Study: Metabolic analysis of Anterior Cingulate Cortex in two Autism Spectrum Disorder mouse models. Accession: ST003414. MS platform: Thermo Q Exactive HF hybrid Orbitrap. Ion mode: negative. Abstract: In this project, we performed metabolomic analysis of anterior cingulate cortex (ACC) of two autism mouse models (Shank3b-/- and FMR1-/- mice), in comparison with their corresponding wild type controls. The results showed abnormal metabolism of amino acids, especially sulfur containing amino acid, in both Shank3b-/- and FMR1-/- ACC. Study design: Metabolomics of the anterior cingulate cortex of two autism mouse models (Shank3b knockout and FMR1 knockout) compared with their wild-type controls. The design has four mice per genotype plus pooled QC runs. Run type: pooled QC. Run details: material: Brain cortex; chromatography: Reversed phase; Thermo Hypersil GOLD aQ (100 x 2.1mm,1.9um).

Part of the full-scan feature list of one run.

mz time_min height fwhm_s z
162.8940 0.06 2.8e5 2 -
160.8932 0.06 2.0e5 2 -
161.8945 0.06 1.1e5 2 -
101.0611 0.11 3.4e5 3 -
115.9211 0.11 1.2e6 1 -
162.8940 0.11 5.4e5 1 -
160.8933 0.11 3.6e5 2 -
141.0176 0.11 2.7e5 1 -
132.9239 0.11 1.6e5 1 -
117.9291 0.11 1.3e5 1 -
101.0611 0.13 2.7e5 3 -
116.9289 0.14 1.6e5 1 -
101.0611 0.25 3.0e5 6 -
116.9289 0.27 2.6e5 1 -
162.8939 0.27 1.2e5 1 -
116.9289 0.30 8.5e5 1 -
115.9211 0.30 4.6e5 1 -
162.8939 0.30 1.8e5 1 -
156.8952 0.30 1.2e5 1 -
160.8931 0.30 1.2e5 1 -
141.0175 0.30 1.2e5 1 -
159.8943 0.30 1.1e5 1 -
101.0611 0.34 2.8e5 3 -
116.9289 0.44 2.2e5 1 -
115.9210 0.44 1.2e5 1 -
162.8938 0.44 1.1e5 1 -
101.0611 0.48 2.8e5 3 -
116.9289 0.49 5.7e5 1 -
115.9211 0.49 3.1e5 1 -
141.0176 0.49 1.8e5 1 -
160.8933 0.52 1.1e6 1 -
159.8944 0.52 9.9e5 2 -
156.8953 0.52 9.7e5 2 -
204.9045 0.52 7.3e5 1 -
216.8545 0.52 7.2e5 2 -
161.8945 0.52 6.1e5 1 -
164.8960 0.52 6.0e5 2 -
158.8937 0.52 5.4e5 1 -
131.0141 0.52 4.6e5 2 -
201.9050 0.52 4.6e5 1 -
